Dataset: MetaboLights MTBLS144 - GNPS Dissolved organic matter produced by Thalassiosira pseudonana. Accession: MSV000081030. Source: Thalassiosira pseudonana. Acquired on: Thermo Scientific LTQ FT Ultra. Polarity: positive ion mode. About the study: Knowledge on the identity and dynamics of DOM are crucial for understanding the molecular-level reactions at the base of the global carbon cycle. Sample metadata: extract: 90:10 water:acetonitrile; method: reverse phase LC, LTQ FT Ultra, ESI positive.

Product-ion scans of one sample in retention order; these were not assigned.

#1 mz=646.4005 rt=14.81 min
(215.122 | 351)
(259.109 | 162)
(303.163 | 266)
(347.170 | 214)
(391.119 | 182)
(435.174 | 190)
(479.136 | 159)
(523.175 | 162)
(567.170 | 80)
(611.124 | 1000)
(611.645 | 32)

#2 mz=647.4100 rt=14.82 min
(215.095 | 351)
(216.115 | 40)
(259.107 | 130)
(303.205 | 235)
(347.124 | 198)
(391.226 | 161)
(435.199 | 167)
(479.161 | 137)
(480.146 | 41)
(523.244 | 135)
(524.162 | 45)
(567.206 | 86)
(611.169 | 1000)
(612.189 | 285)

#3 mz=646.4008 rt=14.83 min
(215.082 | 360)
(259.148 | 154)
(303.128 | 266)
(347.200 | 236)
(391.206 | 163)
(435.188 | 185)
(479.275 | 147)
(523.167 | 159)
(567.221 | 75)
(611.203 | 1000)
(612.295 | 44)

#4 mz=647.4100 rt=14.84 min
(215.089 | 368)
(216.130 | 35)
(259.113 | 130)
(303.132 | 229)
(347.133 | 194)
(391.208 | 138)
(435.172 | 145)
(479.173 | 119)
(480.109 | 34)
(523.164 | 136)
(524.147 | 40)
(567.193 | 78)
(611.183 | 1000)
(612.202 | 248)

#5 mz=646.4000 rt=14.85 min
(215.104 | 335)
(259.133 | 139)
(303.135 | 243)
(347.200 | 226)
(391.228 | 147)
(435.191 | 166)
(479.173 | 132)
(523.152 | 152)
(567.129 | 96)
(611.158 | 1000)

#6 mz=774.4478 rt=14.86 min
(259.126 | 64)
(303.147 | 107)
(347.191 | 81)
(391.295 | 46)
(435.173 | 40)
(475.252 | 44)
(519.188 | 70)
(563.198 | 88)
(607.239 | 89)
(651.306 | 111)
(695.204 | 78)
(739.285 | 1000)

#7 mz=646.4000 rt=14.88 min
(215.061 | 417)
(259.163 | 198)
(303.125 | 287)
(347.143 | 239)
(391.218 | 195)
(435.173 | 151)
(479.163 | 170)
(523.180 | 169)
(567.177 | 73)
(611.177 | 1000)
(611.688 | 59)
(612.206 | 71)

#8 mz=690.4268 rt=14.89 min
(215.157 | 425)
(259.117 | 211)
(303.144 | 320)
(347.116 | 283)
(389.091 | 38)
(391.117 | 215)
(435.276 | 183)
(479.200 | 178)
(523.226 | 126)
(567.224 | 142)
(611.208 | 85)
(654.629 | 34)
(655.246 | 1000)
(656.226 | 137)

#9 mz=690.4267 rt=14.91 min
(215.120 | 379)
(259.116 | 202)
(303.190 | 316)
(347.123 | 285)
(389.157 | 34)
(391.142 | 186)
(433.218 | 37)
(435.233 | 187)
(479.060 | 153)
(523.199 | 136)
(567.175 | 130)
(611.137 | 89)
(655.209 | 1000)
(656.238 | 94)

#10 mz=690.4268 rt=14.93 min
(215.145 | 377)
(259.120 | 206)
(303.185 | 303)
(347.178 | 285)
(389.146 | 30)
(391.163 | 213)
(433.217 | 33)
(435.203 | 188)
(479.181 | 158)
(523.223 | 124)
(567.158 | 124)
(611.207 | 84)
(655.212 | 1000)
(656.182 | 85)

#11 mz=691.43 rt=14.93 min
(215.125 | 355)
(259.113 | 222)
(303.171 | 319)
(304.136 | 52)
(347.173 | 267)
(348.260 | 50)
(391.100 | 153)
(435.194 | 191)
(479.182 | 142)
(523.232 | 134)
(567.085 | 129)
(611.171 | 83)
(655.194 | 1000)
(656.189 | 239)

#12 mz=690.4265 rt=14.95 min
(215.151 | 388)
(259.100 | 237)
(303.168 | 340)
(345.112 | 31)
(347.101 | 288)
(389.120 | 32)
(391.197 | 200)
(435.157 | 184)
(479.154 | 185)
(523.261 | 135)
(567.156 | 123)
(611.233 | 92)
(655.184 | 1000)
(656.191 | 92)

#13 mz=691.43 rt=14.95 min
(215.101 | 423)
(259.149 | 216)
(303.107 | 357)
(304.160 | 58)
(347.211 | 274)
(348.140 | 55)
(391.144 | 212)
(435.185 | 221)
(479.235 | 197)
(523.116 | 151)
(567.192 | 169)
(611.128 | 108)
(655.190 | 1000)
(656.198 | 333)

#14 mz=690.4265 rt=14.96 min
(215.135 | 417)
(259.132 | 257)
(303.127 | 350)
(347.225 | 293)
(389.167 | 36)
(391.189 | 235)
(433.225 | 32)
(435.233 | 201)
(479.239 | 199)
(523.225 | 155)
(567.160 | 146)
(611.212 | 108)
(655.216 | 1000)
(656.169 | 103)

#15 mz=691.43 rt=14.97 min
(215.146 | 450)
(259.094 | 209)
(303.150 | 323)
(304.084 | 51)
(347.163 | 252)
(391.112 | 184)
(435.176 | 157)
(479.146 | 145)
(480.214 | 50)
(523.180 | 178)
(567.239 | 140)
(611.203 | 87)
(655.259 | 1000)
(656.255 | 227)

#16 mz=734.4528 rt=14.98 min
(215.152 | 364)
(259.125 | 280)
(303.148 | 403)
(345.230 | 41)
(347.174 | 357)
(389.182 | 47)
(391.142 | 224)
(435.193 | 238)
(479.135 | 204)
(523.179 | 141)
(567.178 | 126)
(611.077 | 134)
(655.217 | 102)
(699.193 | 1000)

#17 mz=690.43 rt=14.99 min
(215.109 | 497)
(259.192 | 186)
(303.186 | 329)
(304.102 | 43)
(347.190 | 328)
(391.218 | 257)
(435.170 | 217)
(479.187 | 215)
(523.267 | 163)
(567.157 | 172)
(611.122 | 98)
(654.539 | 42)
(655.229 | 1000)
(656.213 | 193)

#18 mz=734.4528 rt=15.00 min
(215.118 | 373)
(259.131 | 363)
(303.169 | 416)
(347.137 | 344)
(391.192 | 167)
(433.181 | 49)
(435.185 | 176)
(477.122 | 48)
(479.182 | 173)
(523.210 | 149)
(567.127 | 126)
(611.162 | 152)
(655.224 | 85)
(699.181 | 1000)

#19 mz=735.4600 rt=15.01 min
(215.116 | 367)
(259.161 | 278)
(303.102 | 399)
(304.167 | 65)
(347.171 | 319)
(391.157 | 256)
(435.155 | 239)
(479.222 | 156)
(523.127 | 162)
(567.311 | 98)
(611.124 | 160)
(655.217 | 71)
(699.239 | 1000)
(700.211 | 299)

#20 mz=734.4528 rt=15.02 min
(215.116 | 346)
(259.146 | 272)
(303.154 | 394)
(347.139 | 342)
(391.196 | 244)
(433.186 | 37)
(435.150 | 205)
(477.215 | 39)
(479.143 | 182)
(523.208 | 133)
(567.191 | 139)
(611.193 | 107)
(655.215 | 107)
(699.162 | 1000)

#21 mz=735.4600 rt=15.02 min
(215.088 | 339)
(259.138 | 242)
(303.147 | 406)
(347.110 | 325)
(348.208 | 60)
(391.209 | 236)
(435.133 | 208)
(479.198 | 197)
(523.207 | 147)
(567.207 | 123)
(611.244 | 119)
(655.171 | 97)
(699.235 | 1000)
(700.247 | 292)

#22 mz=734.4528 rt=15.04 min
(215.160 | 371)
(259.140 | 288)
(303.171 | 449)
(347.206 | 393)
(389.152 | 37)
(391.144 | 266)
(433.197 | 51)
(435.164 | 224)
(479.140 | 203)
(523.220 | 162)
(567.223 | 123)
(611.188 | 154)
(655.263 | 94)
(699.160 | 1000)

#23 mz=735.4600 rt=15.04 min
(215.120 | 344)
(259.161 | 276)
(303.170 | 392)
(347.142 | 315)
(391.220 | 219)
(435.180 | 223)
(436.247 | 57)
(479.263 | 188)
(523.318 | 144)
(567.210 | 114)
(611.219 | 138)
(655.236 | 86)
(699.228 | 1000)
(700.279 | 274)

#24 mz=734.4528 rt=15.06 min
(215.095 | 380)
(259.121 | 314)
(303.152 | 456)
(347.118 | 311)
(391.171 | 208)
(433.124 | 58)
(435.239 | 185)
(479.135 | 172)
(523.180 | 176)
(567.234 | 124)
(611.207 | 148)
(655.267 | 110)
(699.197 | 1000)
(700.225 | 47)

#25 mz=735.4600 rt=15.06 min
(215.111 | 390)
(259.119 | 263)
(303.174 | 392)
(347.116 | 342)
(391.200 | 234)
(435.169 | 204)
(479.197 | 182)
(523.187 | 157)
(567.172 | 125)
(611.250 | 177)
(655.163 | 76)
(699.203 | 1000)
(699.720 | 115)
(700.287 | 258)

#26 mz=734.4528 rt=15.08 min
(215.113 | 304)
(259.075 | 291)
(303.185 | 431)
(347.127 | 318)
(389.187 | 62)
(391.137 | 284)
(435.151 | 236)
(479.119 | 170)
(523.159 | 125)
(567.281 | 114)
(611.211 | 133)
(655.176 | 61)
(698.632 | 74)
(699.194 | 1000)

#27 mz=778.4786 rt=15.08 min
(259.075 | 328)
(303.114 | 382)
(347.127 | 362)
(389.222 | 48)
(391.094 | 239)
(433.202 | 52)
(435.211 | 211)
(479.219 | 201)
(523.182 | 146)
(567.180 | 113)
(611.125 | 107)
(655.186 | 126)
(699.224 | 68)
(743.167 | 1000)

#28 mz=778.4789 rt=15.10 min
(259.149 | 273)
(303.162 | 418)
(347.139 | 344)
(389.163 | 48)
(391.190 | 220)
(433.220 | 46)
(435.220 | 232)
(479.201 | 173)
(523.165 | 142)
(567.248 | 119)
(611.073 | 98)
(655.207 | 145)
(699.196 | 70)
(743.195 | 1000)

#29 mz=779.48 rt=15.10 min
(259.178 | 341)
(303.165 | 435)
(347.183 | 373)
(391.185 | 293)
(433.152 | 71)
(435.141 | 212)
(479.215 | 213)
(523.114 | 154)
(567.243 | 135)
(611.217 | 115)
(655.144 | 129)
(699.242 | 110)
(743.229 | 1000)
(744.294 | 258)

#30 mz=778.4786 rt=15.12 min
(259.175 | 330)
(303.136 | 487)
(347.174 | 396)
(389.221 | 69)
(391.176 | 274)
(433.149 | 83)
(435.162 | 232)
(479.224 | 198)
(523.183 | 169)
(567.158 | 111)
(611.145 | 117)
(655.179 | 141)
(699.242 | 94)
(743.190 | 1000)

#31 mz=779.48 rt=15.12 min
(259.121 | 380)
(303.208 | 451)
(347.166 | 441)
(391.153 | 289)
(435.181 | 270)
(479.108 | 264)
(523.207 | 182)
(567.151 | 149)
(611.147 | 156)
(655.137 | 141)
(699.121 | 86)
(743.126 | 1000)
(743.636 | 209)
(744.271 | 293)

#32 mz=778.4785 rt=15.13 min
(259.141 | 334)
(303.179 | 451)
(345.170 | 48)
(347.180 | 372)
(389.187 | 43)
(391.161 | 273)
(435.211 | 241)
(479.160 | 189)
(523.176 | 152)
(567.161 | 177)
(611.153 | 105)
(655.237 | 121)
(699.405 | 88)
(743.204 | 1000)

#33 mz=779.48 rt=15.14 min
(259.167 | 296)
(303.167 | 418)
(304.264 | 57)
(347.178 | 432)
(391.226 | 215)
(435.197 | 235)
(479.243 | 174)
(523.280 | 136)
(567.279 | 144)
(611.263 | 129)
(655.117 | 166)
(699.316 | 93)
(743.225 | 1000)
(744.249 | 329)

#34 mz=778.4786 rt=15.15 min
(259.117 | 343)
(303.149 | 535)
(347.151 | 408)
(391.180 | 300)
(433.196 | 65)
(435.145 | 242)
(479.216 | 183)
(521.322 | 59)
(523.327 | 141)
(567.236 | 227)
(611.236 | 125)
(655.078 | 199)
(699.252 | 95)
(743.161 | 1000)

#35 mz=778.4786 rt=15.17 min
(259.113 | 292)
(303.150 | 495)
(347.167 | 324)
(389.309 | 75)
(391.199 | 273)
(435.209 | 320)
(479.203 | 210)
(523.144 | 168)
(567.135 | 146)
(591.324 | 98)
(611.233 | 74)
(655.080 | 146)
(699.049 | 70)
(743.178 | 1000)

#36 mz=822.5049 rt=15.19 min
(259.196 | 346)
(303.143 | 531)
(347.176 | 499)
(389.140 | 96)
(391.179 | 301)
(435.202 | 214)
(479.200 | 225)
(523.107 | 147)
(567.313 | 135)
(611.217 | 124)
(655.134 | 107)
(699.114 | 118)
(743.203 | 73)
(787.137 | 1000)

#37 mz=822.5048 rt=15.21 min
(259.129 | 355)
(303.172 | 576)
(347.161 | 441)
(391.182 | 280)
(435.192 | 238)
(479.127 | 244)
(523.234 | 195)
(567.174 | 147)
(611.130 | 116)
(655.288 | 102)
(699.072 | 161)
(743.341 | 71)
(787.185 | 1000)
(788.261 | 113)

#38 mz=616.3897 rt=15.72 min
(229.096 | 446)
(273.200 | 112)
(317.258 | 169)
(361.157 | 152)
(405.183 | 147)
(449.163 | 134)
(493.135 | 178)
(537.223 | 69)
(580.658 | 51)
(581.201 | 1000)

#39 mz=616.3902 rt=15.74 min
(229.119 | 438)
(273.196 | 100)
(317.160 | 165)
(361.263 | 152)
(405.150 | 128)
(449.117 | 125)
(493.167 | 160)
(537.258 | 56)
(581.196 | 1000)
(582.387 | 41)

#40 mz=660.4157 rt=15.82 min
(229.163 | 556)
(230.220 | 39)
(273.142 | 171)
(317.190 | 241)
(361.168 | 222)
(405.178 | 173)
(449.282 | 183)
(493.198 | 137)
(537.158 | 141)
(581.293 | 75)
(625.166 | 1000)
(625.700 | 57)
(626.261 | 159)

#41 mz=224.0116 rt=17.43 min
(149.003 | 127)
(182.048 | 147)
(182.867 | 1000)
(183.991 | 43)

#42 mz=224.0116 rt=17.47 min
(149.049 | 106)
(182.073 | 134)
(182.919 | 1000)
(184.056 | 42)

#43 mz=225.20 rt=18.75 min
(83.082 | 45)
(100.102 | 1000)
(143.109 | 119)
(182.973 | 191)
(183.947 | 51)

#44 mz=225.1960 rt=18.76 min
(83.077 | 42)
(100.113 | 1000)
(143.105 | 128)
(182.946 | 179)
(183.985 | 45)

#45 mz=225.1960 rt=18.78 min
(83.101 | 47)
(100.116 | 1000)
(143.105 | 129)
(182.899 | 217)
(183.885 | 75)

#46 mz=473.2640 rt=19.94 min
(191.213 | 281)
(205.968 | 219)
(309.013 | 334)
(312.232 | 170)
(326.807 | 266)
(343.409 | 275)
(353.004 | 198)
(383.169 | 191)
(384.971 | 219)
(401.004 | 280)
(427.114 | 726)
(427.770 | 535)
(431.514 | 1000)
(455.826 | 372)

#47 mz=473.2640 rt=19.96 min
(191.244 | 82)
(261.249 | 69)
(277.941 | 68)
(287.968 | 142)
(320.699 | 99)
(336.034 | 139)
(346.027 | 76)
(355.077 | 77)
(366.159 | 286)
(405.399 | 105)
(420.034 | 77)
(427.036 | 1000)
(427.912 | 96)
(431.043 | 79)

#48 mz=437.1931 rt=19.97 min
(229.087 | 61)
(251.064 | 68)
(288.872 | 54)
(303.101 | 1000)
(304.208 | 244)
(377.176 | 101)
(390.783 | 545)
(392.029 | 207)
(395.193 | 65)
(395.922 | 72)
(396.857 | 52)
(401.046 | 67)
(402.037 | 38)
(437.193 | 525)

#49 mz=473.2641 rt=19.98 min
(216.151 | 207)
(305.260 | 138)
(313.207 | 123)
(324.717 | 599)
(327.072 | 202)
(327.915 | 134)
(337.781 | 139)
(392.350 | 417)
(397.250 | 214)
(405.075 | 327)
(426.439 | 475)
(427.142 | 1000)
(427.750 | 148)
(431.491 | 356)

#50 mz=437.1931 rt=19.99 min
(249.157 | 40)
(250.164 | 58)
(251.086 | 55)
(288.950 | 58)
(296.171 | 51)
(303.135 | 1000)
(304.245 | 225)
(310.010 | 44)
(390.907 | 503)
(391.902 | 161)
(395.885 | 81)
(401.279 | 54)
(406.960 | 32)

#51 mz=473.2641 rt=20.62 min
(324.818 | 584)
(325.818 | 566)
(326.939 | 638)
(327.989 | 544)
(358.785 | 641)
(398.980 | 1000)
(426.085 | 436)
(427.141 | 789)
(429.118 | 442)
(430.671 | 483)
(431.694 | 534)
(432.513 | 503)
(436.045 | 503)
(437.176 | 752)

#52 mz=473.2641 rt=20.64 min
(316.828 | 125)
(327.096 | 133)
(368.339 | 134)
(373.997 | 334)
(386.088 | 209)
(404.773 | 172)
(415.217 | 316)
(419.260 | 147)
(426.865 | 1000)
(427.748 | 169)
(429.245 | 170)
(431.827 | 187)
(437.096 | 375)
(443.478 | 313)

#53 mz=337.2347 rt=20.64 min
(127.046 | 1000)
(128.044 | 65)
(129.055 | 257)
(290.933 | 65)
(291.904 | 42)
(294.797 | 66)
(295.813 | 513)
(296.737 | 66)

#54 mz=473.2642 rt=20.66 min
(193.160 | 203)
(316.927 | 327)
(324.783 | 449)
(327.104 | 708)
(336.869 | 307)
(346.289 | 213)
(355.095 | 296)
(404.819 | 407)
(411.002 | 220)
(413.347 | 372)
(415.413 | 365)
(426.863 | 1000)
(428.283 | 204)
(428.996 | 599)

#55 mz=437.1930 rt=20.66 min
(248.976 | 47)
(251.013 | 159)
(259.021 | 31)
(303.059 | 1000)
(304.208 | 100)
(308.056 | 38)
(309.944 | 73)
(377.231 | 33)
(391.010 | 166)
(391.991 | 193)
(393.057 | 41)
(407.055 | 69)

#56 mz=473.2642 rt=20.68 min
(235.100 | 387)
(252.216 | 429)
(315.094 | 508)
(318.853 | 454)
(327.088 | 1000)
(339.406 | 377)
(353.220 | 418)
(372.112 | 588)
(391.059 | 370)
(405.811 | 588)
(409.321 | 563)
(427.141 | 528)
(430.280 | 625)
(430.899 | 336)

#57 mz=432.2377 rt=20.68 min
(127.116 | 138)
(133.090 | 432)
(145.098 | 35)
(151.042 | 80)
(247.051 | 131)
(251.057 | 53)
(259.014 | 93)
(277.034 | 398)
(279.167 | 185)
(281.097 | 127)
(295.072 | 1000)
(397.168 | 816)

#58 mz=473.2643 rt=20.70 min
(298.213 | 373)
(305.171 | 248)
(316.826 | 466)
(324.958 | 265)
(339.079 | 171)
(360.973 | 277)
(386.365 | 194)
(405.147 | 676)
(413.374 | 490)
(414.448 | 167)
(426.909 | 1000)
(429.381 | 271)
(431.810 | 458)
(437.448 | 210)

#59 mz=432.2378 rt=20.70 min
(127.137 | 105)
(133.066 | 430)
(145.111 | 32)
(247.009 | 112)
(251.072 | 68)
(259.062 | 39)
(276.998 | 362)
(279.053 | 222)
(280.965 | 106)
(295.049 | 1000)
(397.099 | 750)

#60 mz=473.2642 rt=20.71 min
(191.114 | 137)
(226.876 | 185)
(272.034 | 148)
(278.179 | 145)
(324.961 | 491)
(326.972 | 356)
(337.009 | 348)
(389.913 | 142)
(406.013 | 340)
(418.166 | 136)
(422.185 | 141)
(426.069 | 206)
(427.099 | 1000)
(432.208 | 149)

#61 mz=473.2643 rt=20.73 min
(266.104 | 316)
(279.752 | 347)
(309.076 | 407)
(318.982 | 401)
(324.168 | 646)
(329.926 | 288)
(338.163 | 235)
(338.857 | 686)
(361.229 | 237)
(382.919 | 302)
(392.158 | 336)
(413.103 | 247)
(415.188 | 614)
(443.426 | 1000)

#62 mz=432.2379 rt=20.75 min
(127.008 | 91)
(133.038 | 392)
(145.146 | 33)
(151.089 | 40)
(247.108 | 86)
(251.255 | 51)
(259.077 | 97)
(277.002 | 342)
(279.023 | 146)
(281.010 | 175)
(295.055 | 1000)
(397.106 | 753)

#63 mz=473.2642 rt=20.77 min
(270.174 | 280)
(328.761 | 457)
(338.088 | 513)
(339.247 | 240)
(393.337 | 397)
(413.502 | 379)
(414.420 | 265)
(415.151 | 1000)
(426.152 | 298)
(427.045 | 705)
(430.017 | 763)
(432.204 | 811)
(442.184 | 301)
(449.883 | 336)

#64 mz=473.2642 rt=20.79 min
(210.142 | 144)
(294.029 | 155)
(315.726 | 440)
(320.928 | 127)
(327.040 | 222)
(339.051 | 379)
(383.321 | 172)
(397.309 | 399)
(400.072 | 295)
(404.722 | 258)
(411.786 | 158)
(414.708 | 190)
(427.216 | 1000)
(427.931 | 222)

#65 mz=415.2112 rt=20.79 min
(119.070 | 1000)
(127.019 | 45)
(133.009 | 201)
(151.057 | 31)
(246.942 | 65)
(259.114 | 37)
(276.989 | 122)
(279.034 | 55)
(295.022 | 241)

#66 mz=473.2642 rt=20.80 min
(289.315 | 438)
(318.995 | 356)
(326.229 | 819)
(383.393 | 310)
(385.164 | 318)
(392.479 | 383)
(404.930 | 556)
(413.204 | 591)
(426.120 | 675)
(426.896 | 1000)
(427.416 | 344)
(429.213 | 535)
(431.666 | 284)
(437.218 | 273)

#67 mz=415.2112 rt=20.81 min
(119.061 | 1000)
(127.042 | 49)
(133.071 | 195)
(151.112 | 33)
(247.001 | 64)
(259.160 | 31)
(277.085 | 114)
(279.107 | 76)
(295.024 | 285)
(368.883 | 57)

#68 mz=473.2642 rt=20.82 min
(294.036 | 265)
(314.920 | 351)
(367.410 | 365)
(370.279 | 270)
(405.728 | 302)
(413.106 | 225)
(426.213 | 346)
(426.805 | 1000)
(427.949 | 284)
(429.156 | 632)
(430.430 | 509)
(431.235 | 341)
(432.252 | 317)
(441.410 | 307)

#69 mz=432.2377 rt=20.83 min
(127.029 | 111)
(133.085 | 368)
(151.133 | 74)
(246.951 | 147)
(251.259 | 61)
(259.097 | 73)
(277.027 | 353)
(279.004 | 214)
(281.013 | 117)
(294.980 | 1000)
(297.058 | 64)
(371.021 | 54)
(384.905 | 63)
(397.105 | 853)

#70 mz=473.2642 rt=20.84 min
(392.188 | 585)
(393.820 | 817)
(409.005 | 273)
(414.367 | 233)
(415.326 | 429)
(426.761 | 1000)
(427.291 | 771)
(428.130 | 294)
(430.187 | 502)
(431.108 | 350)
(433.000 | 316)
(437.128 | 319)
(441.179 | 274)
(442.305 | 223)

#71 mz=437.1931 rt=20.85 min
(249.011 | 131)
(250.185 | 129)
(251.025 | 421)
(252.158 | 47)
(288.982 | 85)
(296.203 | 79)
(303.092 | 1000)
(304.171 | 145)
(309.056 | 102)
(310.107 | 114)
(390.933 | 421)
(392.019 | 562)
(393.007 | 88)
(407.195 | 104)

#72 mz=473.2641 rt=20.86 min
(271.827 | 462)
(327.012 | 243)
(343.305 | 213)
(349.048 | 235)
(366.878 | 211)
(394.176 | 258)
(400.808 | 268)
(405.758 | 203)
(426.414 | 544)
(427.159 | 1000)
(427.829 | 542)
(429.115 | 282)
(432.019 | 362)
(436.236 | 266)

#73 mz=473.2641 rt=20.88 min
(223.152 | 222)
(326.009 | 176)
(329.085 | 344)
(385.920 | 175)
(398.745 | 195)
(409.313 | 254)
(415.388 | 202)
(417.973 | 283)
(425.899 | 333)
(426.900 | 1000)
(427.898 | 680)
(430.880 | 593)
(432.088 | 808)
(437.167 | 430)

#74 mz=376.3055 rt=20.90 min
(133.054 | 192)
(135.049 | 36)
(151.062 | 1000)
(190.995 | 75)
(230.960 | 48)
(297.208 | 33)
(341.192 | 470)

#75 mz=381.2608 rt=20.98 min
(127.065 | 62)
(129.012 | 47)
(171.058 | 1000)
(172.129 | 50)
(173.068 | 118)
(319.244 | 80)
(321.151 | 104)

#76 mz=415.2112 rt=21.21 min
(117.063 | 41)
(119.071 | 1000)
(127.095 | 52)
(133.143 | 198)
(247.151 | 46)
(277.065 | 167)
(279.060 | 46)
(294.952 | 285)
(301.098 | 34)
(302.161 | 37)
(373.884 | 51)

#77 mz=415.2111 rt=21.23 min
(119.095 | 1000)
(127.143 | 54)
(133.070 | 201)
(151.171 | 44)
(247.015 | 74)
(259.005 | 40)
(276.904 | 105)
(279.055 | 51)
(294.989 | 276)
(302.132 | 36)
(373.149 | 31)
(374.009 | 66)

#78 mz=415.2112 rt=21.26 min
(117.127 | 36)
(119.082 | 1000)
(127.095 | 50)
(133.057 | 167)
(171.159 | 33)
(199.223 | 31)
(246.984 | 68)
(277.134 | 93)
(279.169 | 48)
(295.011 | 207)
(302.294 | 82)
(368.001 | 45)
(368.983 | 113)
(373.873 | 47)

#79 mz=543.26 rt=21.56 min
(301.083 | 53)
(303.047 | 1000)
(304.129 | 149)
(320.941 | 78)
(362.003 | 109)
(402.132 | 99)
(427.110 | 175)
(428.328 | 36)
(443.989 | 127)
(475.229 | 40)
(509.197 | 757)
(510.101 | 257)

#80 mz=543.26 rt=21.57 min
(301.014 | 69)
(303.014 | 1000)
(304.031 | 123)
(320.931 | 84)
(362.006 | 112)
(402.163 | 98)
(427.144 | 166)
(428.139 | 44)
(444.089 | 136)
(445.005 | 31)
(509.168 | 738)
(510.200 | 209)

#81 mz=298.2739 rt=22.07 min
(121.095 | 71)
(133.079 | 51)
(135.100 | 86)
(147.104 | 64)
(149.147 | 128)
(161.106 | 65)
(163.142 | 78)
(165.111 | 67)
(175.089 | 86)
(179.087 | 72)
(189.122 | 74)
(207.259 | 54)
(245.212 | 621)
(263.134 | 1000)

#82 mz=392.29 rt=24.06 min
(149.042 | 1000)
(150.021 | 82)
(166.990 | 279)
(278.898 | 185)

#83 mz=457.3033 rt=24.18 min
(292.255 | 30)
(399.117 | 1000)
(400.219 | 48)
(411.107 | 47)
(415.145 | 148)
(416.202 | 104)
(421.239 | 30)

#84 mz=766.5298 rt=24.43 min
(237.110 | 221)
(247.250 | 273)
(291.190 | 1000)
(299.336 | 215)
(317.106 | 272)
(335.316 | 256)
(425.043 | 231)
(555.113 | 352)
(573.712 | 267)
(617.181 | 315)
(623.152 | 270)
(706.247 | 216)
(719.436 | 228)
(720.036 | 487)

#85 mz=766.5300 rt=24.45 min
(235.005 | 105)
(247.048 | 215)
(291.163 | 1000)
(292.093 | 104)
(308.986 | 333)
(335.200 | 154)
(397.157 | 243)
(510.531 | 121)
(582.262 | 165)
(623.072 | 283)
(635.446 | 194)
(661.176 | 146)
(697.260 | 122)
(719.905 | 136)

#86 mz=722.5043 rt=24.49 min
(247.185 | 325)
(255.088 | 149)
(265.245 | 307)
(291.207 | 1000)
(309.251 | 219)
(323.091 | 239)
(359.106 | 220)
(378.998 | 203)
(397.262 | 248)
(469.102 | 156)
(594.923 | 160)
(617.145 | 221)
(661.333 | 217)
(676.706 | 167)

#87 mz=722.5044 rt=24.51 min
(235.217 | 183)
(265.061 | 268)
(279.079 | 153)
(291.159 | 1000)
(309.301 | 126)
(323.125 | 142)
(335.133 | 345)
(335.969 | 117)
(353.228 | 111)
(486.288 | 116)
(535.932 | 129)
(617.369 | 434)
(661.271 | 612)
(674.882 | 168)

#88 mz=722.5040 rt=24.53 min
(235.047 | 302)
(255.217 | 174)
(289.057 | 192)
(291.094 | 1000)
(292.258 | 193)
(299.195 | 230)
(335.155 | 346)
(344.106 | 209)
(387.161 | 150)
(529.305 | 183)
(579.438 | 176)
(617.076 | 224)
(661.172 | 388)
(662.072 | 156)

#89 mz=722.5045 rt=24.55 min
(235.289 | 220)
(247.289 | 204)
(265.096 | 183)
(291.293 | 1000)
(309.152 | 385)
(335.131 | 371)
(387.315 | 261)
(491.186 | 191)
(529.335 | 184)
(579.124 | 460)
(650.893 | 314)
(661.173 | 292)
(675.508 | 260)
(677.114 | 202)

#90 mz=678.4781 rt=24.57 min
(247.229 | 182)
(255.184 | 158)
(265.170 | 228)
(291.293 | 1000)
(299.162 | 227)
(309.212 | 168)
(334.890 | 241)
(379.129 | 104)
(396.920 | 118)
(535.303 | 337)
(609.550 | 106)
(616.956 | 354)
(618.291 | 139)
(642.860 | 118)

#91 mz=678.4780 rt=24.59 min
(235.100 | 138)
(247.191 | 240)
(255.077 | 143)
(265.192 | 205)
(279.094 | 140)
(291.250 | 1000)
(308.778 | 138)
(335.161 | 138)
(535.257 | 257)
(573.151 | 265)
(574.234 | 131)
(617.266 | 193)
(630.952 | 161)
(645.354 | 131)
